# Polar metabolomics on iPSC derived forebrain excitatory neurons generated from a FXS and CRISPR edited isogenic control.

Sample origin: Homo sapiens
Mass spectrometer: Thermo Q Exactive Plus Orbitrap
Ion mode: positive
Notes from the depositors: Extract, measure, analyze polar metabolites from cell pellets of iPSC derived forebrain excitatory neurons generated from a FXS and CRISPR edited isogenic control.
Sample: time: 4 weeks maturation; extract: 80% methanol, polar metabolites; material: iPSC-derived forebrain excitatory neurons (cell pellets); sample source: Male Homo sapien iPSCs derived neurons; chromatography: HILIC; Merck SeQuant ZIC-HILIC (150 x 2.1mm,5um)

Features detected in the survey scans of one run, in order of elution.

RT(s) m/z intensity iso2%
797 135.076 2.4e4 -
797 131.090 2.1e4 -
797 146.137 1.6e4 -
799 175.126 6.3e4 -
799 149.013 3.0e4 -
799 244.902 2.8e4 -
799 340.884 2.5e4 -
799 173.129 2.3e4 -
799 179.118 2.2e4 -
799 275.175 1.8e4 -
800 118.091 6.5e4 -
800 177.123 5.0e4 -
800 194.137 3.1e4 -
800 198.079 3.1e4 -
800 203.107 2.2e4 -
802 100.112 4.1e5 -
802 130.098 1.8e5 -
802 238.180 2.8e4 -
802 260.011 2.6e4 -
803 113.060 2.0e4 -
805 156.981 3.0e4 -
805 252.144 2.5e4 -
805 183.168 2.5e4 -
805 150.091 2.4e4 -
805 83.050 2.3e4 -
805 147.065 2.2e4 -
805 200.201 2.2e4 -
805 97.085 2.2e4 -
806 123.081 2.3e4 -
806 234.149 2.0e4 -
808 110.072 1.7e5 -
808 212.165 2.8e4 -
808 145.979 2.1e4 -
808 190.134 2.1e4 -
808 87.045 2.0e4 -
809 233.915 6.8e4 -
809 118.082 6.2e4 -
809 147.984 5.2e4 -
809 123.043 1.8e4 -
809 194.123 1.6e4 -
810 156.150 2.7e4 -
810 198.124 2.1e4 -
810 341.880 1.8e4 -
810 170.093 1.7e4 -
812 112.087 3.5e5 -
812 285.200 3.1e4 -
812 229.166 2.7e4 -
812 244.902 2.7e4 -
812 365.105 1.8e4 -
813 115.123 2.3e5 -
813 105.074 2.7e4 -
813 153.091 1.9e4 -
813 137.107 1.5e4 -
815 100.112 3.9e5 -
815 167.107 2.7e4 -
815 235.080 2.2e4 -
815 185.128 2.0e4 -
815 118.074 1.9e4 -
815 142.026 1.6e4 -
816 197.128 2.6e4 -
816 117.960 2.3e4 -
818 103.956 6.9e4 -
818 215.094 2.6e4 -
818 94.045 2.6e4 -
818 238.143 1.8e4 -
818 188.092 1.4e4 -
819 95.061 3.6e5 -
819 195.138 2.3e4 -
819 357.934 1.8e4 -
819 165.071 1.8e4 -
821 260.880 2.6e4 -
821 299.949 2.5e4 -
821 106.052 1.8e4 -
822 74.090 3.7e4 -
822 251.200 1.6e4 -
823 181.122 2.1e4 -
823 240.170 2.1e4 -
825 226.904 2.3e4 -
825 149.082 2.2e4 -
825 116.127 2.1e4 -
825 166.134 1.7e4 -
825 322.965 1.6e4 -
826 398.264 2.7e4 -
826 227.102 2.5e4 -
826 149.071 2.4e4 -
826 195.113 2.1e4 -
828 132.102 4.1e5 -
828 70.066 2.7e5 -
828 110.072 1.7e5 -
828 118.091 6.5e4 -
828 213.123 2.4e4 -
828 283.165 2.2e4 -
828 232.040 1.9e4 -
828 183.102 1.8e4 -
829 100.112 4.1e5 -
829 160.133 3.0e4 -
829 135.076 2.8e4 -
829 209.128 2.7e4 -
829 137.082 2.4e4 -
829 159.100 2.3e4 -
829 164.115 1.8e4 -
831 124.041 1.2e5 -
831 326.280 2.2e4 -
831 220.170 2.0e4 -
831 126.103 1.9e4 -
831 178.086 1.7e4 -
831 170.154 1.6e4 -
832 95.061 4.0e5 -
832 259.957 2.1e4 -
832 174.112 2.0e4 -
832 277.967 1.9e4 -
834 117.139 2.4e4 -
834 85.051 2.2e4 -
834 106.052 2.1e4 -
834 174.055 2.1e4 -
834 181.097 1.7e4 -
835 100.112 4.0e5 -
835 173.128 2.4e4 -
837 290.269 2.1e4 -
837 186.149 1.7e4 -
838 121.084 2.8e4 -
838 195.138 2.1e4 -
838 258.939 2.1e4 -
838 129.070 1.7e4 -
839 124.041 1.2e5 -
839 108.081 1.9e4 -
841 118.099 3.1e4 -
841 184.133 2.4e4 -
841 138.103 2.2e4 -
842 188.107 2.4e4 -
842 234.149 2.1e4 -
842 382.865 1.8e4 -
842 297.242 1.6e4 -
842 228.123 1.5e4 -
842 131.089 1.4e4 -
844 100.112 3.8e5 -
844 286.237 2.6e4 -
844 108.056 2.4e4 -
844 74.117 2.3e4 -
844 146.137 1.9e4 -
844 155.107 1.9e4 -
844 183.169 1.8e4 -
844 236.897 1.8e4 -
845 167.090 2.9e4 -
845 140.021 2.9e4 -
845 123.092 2.2e4 -
845 257.149 1.5e4 -
847 203.184 2.5e4 -
847 106.053 2.1e4 -
847 275.175 1.8e4 -
847 168.065 1.5e4 -
848 70.066 2.8e5 -
848 223.954 1.1e5 -
848 358.233 2.6e4 -
848 311.269 2.5e4 -
848 94.045 2.1e4 -
848 120.056 2.0e4 -
850 146.165 2.6e4 -
850 158.137 2.4e4 -
850 118.069 2.3e4 -
850 198.124 2.1e4 -
850 220.887 2.0e4 -
850 316.961 1.7e4 -
850 76.104 1.6e4 -
850 194.122 1.5e4 -
851 141.051 1.8e5 -
851 124.041 1.1e5 -
851 118.082 5.8e4 -
851 154.098 2.9e4 -
851 178.086 2.2e4 -
851 146.154 2.0e4 -
851 198.001 2.0e4 -
851 167.093 1.7e4 -
853 235.080 2.7e4 -
853 103.055 2.1e4 -
853 203.107 1.8e4 -
854 283.165 2.4e4 -
855 260.997 2.6e4 -
855 223.154 2.6e4 -
855 182.085 2.3e4 -
855 105.074 1.9e4 -
855 133.086 1.7e4 -
855 220.170 1.7e4 -
857 87.045 2.6e4 -
857 149.071 2.2e4 -
857 236.897 2.1e4 -
858 100.112 3.8e5 -
858 127.098 5.4e4 -
858 242.907 3.0e4 -
858 197.128 2.9e4 -
858 204.007 2.7e4 -
858 149.082 2.6e4 -
858 251.070 2.3e4 -
858 85.051 2.1e4 -
858 209.165 2.1e4 -
858 183.168 2.1e4 -
858 186.149 2.1e4 -
860 74.104 3.7e4 -
860 135.076 2.0e4 -
860 107.049 1.9e4 -
861 71.069 2.4e4 -
861 160.116 2.3e4 -
861 280.984 1.9e4 -
861 291.069 1.5e4 -
863 226.904 2.9e4 -
864 219.983 3.1e4 -
864 213.148 1.8e4 -
864 122.060 1.8e4 -
864 146.137 1.7e4 -
866 160.097 3.1e4 -
866 260.880 2.2e4 -
866 97.085 2.0e4 -
866 212.033 1.9e4 -
867 118.091 5.7e4 -
867 118.075 2.7e4 -
867 75.103 2.2e4 -
867 129.070 2.1e4 -
868 146.980 3.3e5 -
868 358.233 2.0e4 -
870 153.066 1.9e4 -
871 121.084 2.2e4 -
871 216.123 1.5e4 -
873 180.138 2.1e4 -
874 118.082 5.2e4 -
874 186.185 1.8e4 -
876 146.980 2.9e5 -
876 117.139 2.8e4 -
876 283.165 2.1e4 -
876 126.103 2.0e4 -
876 256.896 1.7e4 -
876 119.093 1.5e4 -
877 215.094 3.0e4 -
877 174.112 2.3e4 -
877 74.118 2.2e4 -
877 146.165 2.1e4 -
877 118.099 2.0e4 -
877 181.133 1.8e4 -
877 240.170 1.5e4 -
879 120.091 4.4e4 -
879 131.082 2.6e4 -
879 97.065 2.3e4 -
879 203.956 2.2e4 -
879 242.999 2.1e4 -
879 135.076 1.9e4 -
879 181.122 1.9e4 -
880 118.091 5.8e4 -
880 88.079 2.3e4 -
882 139.018 4.0e5 -
882 113.060 2.7e4 -
882 178.086 1.8e4 -
883 206.190 2.0e4 -
883 137.096 1.7e4 -
884 83.050 2.8e4 -
884 259.963 2.3e4 -
884 130.032 2.3e4 -
884 280.984 2.1e4 -
884 105.074 1.9e4 -
886 115.054 2.3e4 -
886 170.081 1.9e4 -
886 365.105 1.6e4 -
887 118.083 5.7e4 -
889 238.180 2.9e4 -
889 172.146 2.4e4 -
889 186.149 2.4e4 -
889 149.082 2.4e4 -
889 74.118 2.3e4 -
889 140.986 1.9e4 -
889 118.075 1.9e4 -
889 209.154 1.8e4 -
889 74.077 1.8e4 -
890 118.082 5.5e4 -
890 159.100 2.5e4 -
890 84.056 2.4e4 -
890 222.966 2.3e4 -
890 118.069 2.2e4 -
890 184.133 2.0e4 -
890 116.127 1.9e4 -
890 164.070 1.8e4 -
890 275.091 1.7e4 -
892 124.041 1.3e5 -
892 133.086 2.2e4 -
892 185.128 2.1e4 -
892 162.091 1.7e4 -
893 128.954 3.2e5 -
893 158.137 2.1e4 -
893 252.159 2.1e4 -
893 236.128 2.0e4 -
893 125.986 1.9e4 -
893 212.081 1.8e4 -
895 70.066 2.8e5 -
895 156.150 3.1e4 -
895 84.064 2.2e4 -
895 164.120 2.1e4 -
896 115.123 2.7e5 -
896 154.097 2.5e4 -
896 284.889 2.4e4 -
896 213.215 2.2e4 -
896 187.108 2.1e4 -
896 234.918 2.0e4 -
896 182.085 1.7e4 -
898 120.091 2.9e4 -
898 97.085 2.5e4 -
898 122.060 2.1e4 -
898 220.887 1.9e4 -
898 126.128 1.9e4 -
899 74.076 2.5e4 -
900 203.183 2.5e4 -
900 155.107 2.2e4 -
900 251.070 2.1e4 -
902 146.060 2.0e4 -
902 182.118 2.0e4 -
902 126.103 1.9e4 -
903 71.069 2.4e4 -
903 285.181 2.3e4 -
903 296.926 2.1e4 -
903 121.084 2.0e4 -
903 230.175 1.6e4 -
905 183.102 2.7e4 -
905 227.102 2.0e4 -
905 188.092 1.9e4 -
908 95.061 3.7e5 -
908 223.154 3.4e4 -
908 131.082 2.2e4 -
908 115.054 2.2e4 -
908 268.893 2.0e4 -
908 238.143 2.0e4 -
909 147.055 2.4e4 -
909 108.081 2.3e4 -
909 180.138 2.2e4 -
909 164.115 2.1e4 -
909 105.074 1.9e4 -
909 97.065 1.7e4 -
911 198.124 2.2e4 -
911 275.934 2.2e4 -
911 146.165 2.2e4 -
911 226.936 2.1e4 -
911 107.049 2.1e4 -
912 148.087 2.6e4 -
912 285.200 2.6e4 -
912 188.107 2.3e4 -
912 211.952 2.0e4 -
912 140.071 1.9e4 -
912 235.180 1.9e4 -
914 196.133 2.7e4 -
914 222.966 2.1e4 -
914 179.118 2.1e4 -
914 135.076 1.9e4 -
914 242.999 1.8e4 -
915 116.053 2.6e4 -
915 172.146 2.4e4 -
915 203.956 2.1e4 -
915 222.149 2.1e4 -
915 174.112 1.9e4 -
915 104.073 1.5e4 -
916 120.091 3.8e4 -
916 133.086 2.5e4 -
916 260.912 2.0e4 -
916 201.123 1.8e4 -
918 190.134 2.1e4 -
919 186.149 2.2e4 -
921 146.154 2.1e4 -
921 146.137 2.0e4 -
921 227.200 1.8e4 -
922 165.102 2.6e4 -
922 167.081 2.4e4 -
924 118.092 5.2e4 -
924 164.070 1.7e4 -
924 221.931 1.5e4 -
925 120.056 2.2e4 -
925 241.216 2.0e4 -
925 204.007 1.7e4 -
925 178.086 1.6e4 -
927 70.066 2.4e5 -
927 124.041 1.3e5 -
927 130.050 2.4e4 -
927 222.965 2.3e4 -
927 127.098 2.2e4 -
927 159.100 2.2e4 -
927 164.115 2.1e4 -
927 326.280 2.0e4 -
927 126.128 1.8e4 -
928 74.104 2.2e4 -
929 74.095 9.0e4 -
929 120.090 3.6e4 -
929 182.118 2.0e4 -
931 108.056 2.7e4 -
931 108.081 2.1e4 -
931 206.190 2.0e4 -
932 105.074 2.1e4 -
934 113.060 2.6e4 -
934 251.070 2.5e4 -
934 209.128 2.5e4 -
934 168.123 2.2e4 -
934 196.133 1.7e4 -
935 209.154 2.2e4 -
935 212.081 2.0e4 -
935 181.097 1.9e4 -
935 160.984 1.7e4 -
935 121.065 1.6e4 -
935 130.933 1.5e4 -
